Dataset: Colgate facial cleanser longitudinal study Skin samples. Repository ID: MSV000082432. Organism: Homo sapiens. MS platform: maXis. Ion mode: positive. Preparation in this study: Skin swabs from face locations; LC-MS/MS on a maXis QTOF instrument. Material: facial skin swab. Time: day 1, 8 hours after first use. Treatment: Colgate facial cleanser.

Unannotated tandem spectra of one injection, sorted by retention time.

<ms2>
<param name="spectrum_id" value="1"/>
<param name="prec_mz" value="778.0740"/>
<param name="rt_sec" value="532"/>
<mz_values>778.067 736.018 695.072 694.998 694.119 694.018 693.969 561.960 541.958 449.931 355.955 340.185 327.125 317.974 289.197 268.017 266.927 236.961 212.160 209.132 175.136 101.098</mz_values>
<intensity_values>23 26 7 9 8 49 100 10 8 8 9 8 8 8 9 7 7 8 10 7 10 8</intensity_values>
</ms2>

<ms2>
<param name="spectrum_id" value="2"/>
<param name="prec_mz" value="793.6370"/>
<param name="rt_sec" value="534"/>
<mz_values>523.397 459.373 409.269 361.305 301.291 289.225 262.723 233.199 233.168 217.154 217.111 204.165 203.130 179.106 175.135 157.122 146.128 146.121 145.121 145.093 137.093 117.096</mz_values>
<intensity_values>7 7 6 10 7 13 7 7 11 9 6 7 7 7 21 8 11 9 100 12 10 38</intensity_values>
</ms2>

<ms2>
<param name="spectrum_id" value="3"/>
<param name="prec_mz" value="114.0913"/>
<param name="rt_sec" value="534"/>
<mz_values>86.053</mz_values>
<intensity_values>100</intensity_values>
</ms2>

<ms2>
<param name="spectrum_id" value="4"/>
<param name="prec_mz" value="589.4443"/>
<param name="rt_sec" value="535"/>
<mz_values>349.269 292.230 291.266 291.221 291.191 233.184 233.168 231.198 176.147 175.137 175.098 174.151 173.155 159.132 118.103 118.087 117.091 116.121 115.115 115.068 101.096 99.079</mz_values>
<intensity_values>13 13 6 27 9 41 36 10 14 70 12 8 95 7 10 13 100 14 74 11 14 14</intensity_values>
</ms2>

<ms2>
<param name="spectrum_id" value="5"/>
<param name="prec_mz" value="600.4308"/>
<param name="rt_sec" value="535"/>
<mz_values>429.270 371.244 349.259 309.225 291.215 233.175 232.193 231.190 214.150 175.164 175.132 174.149 173.174 173.150 173.112 117.107 117.087 117.064 116.114 115.110 101.098 81.029</mz_values>
<intensity_values>7 7 12 7 14 29 9 12 12 10 17 10 23 100 12 19 29 16 7 48 9 17</intensity_values>
</ms2>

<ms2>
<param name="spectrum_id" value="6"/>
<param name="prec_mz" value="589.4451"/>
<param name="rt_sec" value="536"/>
<mz_values>586.489 349.205 291.293 251.169 233.225 233.171 233.160 231.248 175.165 175.129 175.104 174.141 173.171 173.129 173.095 159.123 117.119 117.085 115.133 115.096 115.061 101.113</mz_values>
<intensity_values>25 31 35 24 43 86 67 33 67 26 24 26 49 72 28 36 26 100 55 97 51 26</intensity_values>
</ms2>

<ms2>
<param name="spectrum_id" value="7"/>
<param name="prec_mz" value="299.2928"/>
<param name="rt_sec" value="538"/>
<mz_values>290.260 289.301 283.119 272.266 272.236 271.255 271.212 269.187 265.009 258.257 254.220 252.117 227.073 207.089 187.188 151.122 115.096 111.139 109.066 99.128 97.061 95.045</mz_values>
<intensity_values>16 18 15 14 14 100 58 18 21 15 17 14 17 27 17 22 20 20 20 16 23 15</intensity_values>
</ms2>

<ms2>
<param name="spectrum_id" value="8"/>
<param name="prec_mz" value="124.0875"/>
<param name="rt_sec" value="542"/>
<mz_values>83.052</mz_values>
<intensity_values>100</intensity_values>
</ms2>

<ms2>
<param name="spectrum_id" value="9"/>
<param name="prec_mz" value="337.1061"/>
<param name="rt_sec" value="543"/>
<mz_values>337.103 335.184 323.028 321.317 321.200 319.293 318.217 278.191 265.094 226.225 222.109 212.199 209.176 195.126 185.136 157.123 143.123 135.113 123.077 121.099</mz_values>
<intensity_values>100 20 5 16 8 25 16 12 12 16 11 13 5 13 13 31 13 10 12 14</intensity_values>
</ms2>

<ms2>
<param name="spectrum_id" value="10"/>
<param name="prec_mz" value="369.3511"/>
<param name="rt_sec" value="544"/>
<mz_values>367.335 355.066 353.216 349.300 334.254 332.325 313.297 285.004 255.127 237.111 233.210 215.190 205.083 203.158 175.146 174.151 141.090 125.094 119.074 111.115 109.106 96.084</mz_values>
<intensity_values>60 100 46 45 60 43 34 32 39 38 42 37 61 32 36 36 36 48 39 39 62 40</intensity_values>
</ms2>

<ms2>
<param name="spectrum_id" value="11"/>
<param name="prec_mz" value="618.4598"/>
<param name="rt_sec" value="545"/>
<mz_values>465.346 407.314 349.255 292.211 291.219 234.201 234.174 233.224 233.173 231.196 231.154 176.129 175.131 174.153 173.195 173.152 159.136 118.092 117.090 115.106 115.072 101.092</mz_values>
<intensity_values>6 6 13 5 20 4 5 6 49 11 7 7 76 8 11 74 6 10 100 62 14 9</intensity_values>
</ms2>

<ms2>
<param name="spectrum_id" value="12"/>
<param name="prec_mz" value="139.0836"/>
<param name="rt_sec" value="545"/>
<mz_values>139.136 139.095 139.063 139.014 138.121 138.080</mz_values>
<intensity_values>15 55 100 38 18 19</intensity_values>
</ms2>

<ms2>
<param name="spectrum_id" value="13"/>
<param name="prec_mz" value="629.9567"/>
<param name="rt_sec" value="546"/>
<mz_values>487.308 445.359 429.273 371.284 349.255 291.237 233.194 233.174 231.213 231.192 231.157 214.149 176.138 175.133 174.154 173.150 117.100 117.088 116.124 115.112 101.099 81.037</mz_values>
<intensity_values>13 11 19 10 20 19 24 30 15 13 11 23 13 37 20 100 42 50 11 38 10 18</intensity_values>
</ms2>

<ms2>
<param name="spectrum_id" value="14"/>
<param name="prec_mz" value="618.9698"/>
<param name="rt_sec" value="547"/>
<mz_values>540.008 477.983 413.983 393.965 373.965 349.254 292.244 291.212 245.930 234.177 233.175 231.193 176.139 175.133 174.164 173.155 173.118 118.092 117.091 115.111 115.081 101.096</mz_values>
<intensity_values>18 8 7 12 7 17 8 33 8 16 60 26 9 100 8 81 8 7 77 91 12 14</intensity_values>
</ms2>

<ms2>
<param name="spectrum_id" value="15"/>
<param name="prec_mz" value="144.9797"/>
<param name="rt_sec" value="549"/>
<mz_values>121.962</mz_values>
<intensity_values>100</intensity_values>
</ms2>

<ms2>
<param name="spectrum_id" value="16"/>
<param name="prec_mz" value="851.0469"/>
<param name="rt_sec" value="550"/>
<mz_values>809.105 808.937 808.091 807.963 676.066 675.946 655.943 583.953 563.946 543.934 320.914 228.893</mz_values>
<intensity_values>14 12 74 100 6 15 7 4 6 6 6 5</intensity_values>
</ms2>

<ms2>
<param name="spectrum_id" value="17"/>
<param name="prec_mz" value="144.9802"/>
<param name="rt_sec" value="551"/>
<mz_values>144.982 133.969 131.952 121.967 103.973 85.050</mz_values>
<intensity_values>92 9 16 100 25 8</intensity_values>
</ms2>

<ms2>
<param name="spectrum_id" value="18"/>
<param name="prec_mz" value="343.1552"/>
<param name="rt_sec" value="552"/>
<mz_values>341.269 341.228 341.202 341.136 326.177 323.229 323.189 309.155 305.296 285.167 265.230 234.178 193.197 181.130 177.154 164.114 163.107 163.078 147.063 120.082 111.075 100.110</mz_values>
<intensity_values>20 26 20 25 18 18 15 24 18 35 28 26 16 15 16 18 17 100 23 32 19 24</intensity_values>
</ms2>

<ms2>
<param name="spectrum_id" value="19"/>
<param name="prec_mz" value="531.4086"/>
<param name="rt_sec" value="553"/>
<mz_values>531.415 529.320 476.317 345.206 317.203 308.790 291.202 273.179 268.172 262.249 215.154 185.199 183.067 179.169 147.031 139.113 127.145 123.009 105.001 102.074 97.107 83.089</mz_values>
<intensity_values>100 18 22 48 22 21 36 24 20 24 22 18 17 21 26 29 17 47 39 19 28 29</intensity_values>
</ms2>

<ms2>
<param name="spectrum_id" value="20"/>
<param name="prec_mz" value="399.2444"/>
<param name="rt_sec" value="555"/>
<mz_values>399.250 397.306 397.233 363.259 327.359 299.164 287.032 275.137 275.082 265.152 260.137 251.163 245.099 225.146 199.077 197.172 179.147 165.097 147.119 137.069 124.094 103.045</mz_values>
<intensity_values>100 12 14 13 20 49 17 11 23 13 17 23 24 20 17 26 27 28 20 23 29 20</intensity_values>
</ms2>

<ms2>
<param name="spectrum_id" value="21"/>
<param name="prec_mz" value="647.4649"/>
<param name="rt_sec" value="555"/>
<mz_values>465.325 407.297 349.242 291.209 251.172 234.156 233.165 232.190 231.182 176.143 176.125 175.129 174.150 173.147 157.119 135.079 118.089 117.086 116.112 115.108 115.071 101.093</mz_values>
<intensity_values>8 12 22 21 8 14 45 6 26 7 8 84 12 99 6 7 22 92 7 100 11 9</intensity_values>
</ms2>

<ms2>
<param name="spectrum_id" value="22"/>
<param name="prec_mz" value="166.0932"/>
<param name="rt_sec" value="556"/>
<mz_values>149.084 124.080 121.100</mz_values>
<intensity_values>20 88 100</intensity_values>
</ms2>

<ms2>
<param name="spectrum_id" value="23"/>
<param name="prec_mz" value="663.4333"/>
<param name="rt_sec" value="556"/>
<mz_values>663.439 661.477 608.389 607.401 607.367 552.325 551.305 496.254 495.251 440.194 439.193 384.130 383.161 383.124 328.071 327.064 307.097 297.267 251.036 175.126 117.087 95.091</mz_values>
<intensity_values>100 11 16 18 30 22 28 34 58 25 69 21 10 45 9 60 11 12 17 11 22 11</intensity_values>
</ms2>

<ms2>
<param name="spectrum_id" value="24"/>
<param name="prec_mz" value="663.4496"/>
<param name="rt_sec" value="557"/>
<mz_values>663.440 609.407 608.381 607.406 552.311 551.337 551.301 551.231 495.249 495.171 440.214 439.197 439.145 384.125 383.140 383.097 383.057 355.227 327.071 269.214 233.173 115.112</mz_values>
<intensity_values>100 13 25 28 24 21 44 15 64 18 16 34 17 23 49 24 18 13 16 28 14 14</intensity_values>
</ms2>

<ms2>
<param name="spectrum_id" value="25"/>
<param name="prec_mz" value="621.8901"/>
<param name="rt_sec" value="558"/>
<mz_values>619.499 540.018 539.957 539.922 477.942 476.009 455.982 413.983 393.929 392.038 391.992 391.930 331.929 309.960 291.884 289.915 274.944 269.931 267.949 182.936 150.081 95.090</mz_values>
<intensity_values>41 100 41 40 58 49 62 71 54 43 66 39 45 67 48 96 64 41 54 40 41 39</intensity_values>
</ms2>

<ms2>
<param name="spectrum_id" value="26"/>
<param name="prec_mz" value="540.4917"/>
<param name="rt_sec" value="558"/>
<mz_values>524.414 523.513 523.440 523.415 522.513 522.435 505.423 504.488 504.427 373.068 269.283 264.262 251.265 251.230 250.261 250.231 238.263 238.211 234.184 203.120 95.093 87.037</mz_values>
<intensity_values>14 14 18 15 27 100 13 14 14 11 11 17 22 27 41 87 20 11 11 11 12 14</intensity_values>
</ms2>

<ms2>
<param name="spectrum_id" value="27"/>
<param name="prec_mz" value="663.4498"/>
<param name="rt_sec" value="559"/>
<mz_values>663.443 608.382 607.340 607.288 552.308 551.320 551.262 551.221 496.231 495.240 495.161 440.197 440.155 439.188 439.150 439.109 383.123 383.089 328.013 327.067 327.022 252.044</mz_values>
<intensity_values>100 20 31 25 15 33 29 25 26 75 27 15 12 61 41 21 75 23 12 47 28 15</intensity_values>
</ms2>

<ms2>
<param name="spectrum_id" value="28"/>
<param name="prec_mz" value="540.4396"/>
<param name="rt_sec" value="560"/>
<mz_values>538.525 523.488 523.398 522.487 522.417 505.477 505.408 504.483 504.428 451.068 328.198 285.198 252.203 251.255 251.237 250.252 250.210 238.227 238.201 177.167 97.087 97.051</mz_values>
<intensity_values>18 27 28 62 37 14 14 20 18 14 14 17 17 19 16 100 64 21 27 14 16 17</intensity_values>
</ms2>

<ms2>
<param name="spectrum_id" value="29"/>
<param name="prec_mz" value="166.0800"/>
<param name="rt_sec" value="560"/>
<mz_values>166.077 87.658</mz_values>
<intensity_values>100 10</intensity_values>
</ms2>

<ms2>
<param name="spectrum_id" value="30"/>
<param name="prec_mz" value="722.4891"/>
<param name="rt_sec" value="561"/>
<mz_values>664.488 664.449 664.357 663.480 663.398 663.331 663.257 608.420 607.418 552.349 551.349 551.231 496.293 495.284 495.211 495.163 439.219 439.176 439.133 383.157 383.081 327.032</mz_values>
<intensity_values>58 38 23 100 41 33 22 33 39 21 54 28 19 53 26 23 26 24 26 22 25 21</intensity_values>
</ms2>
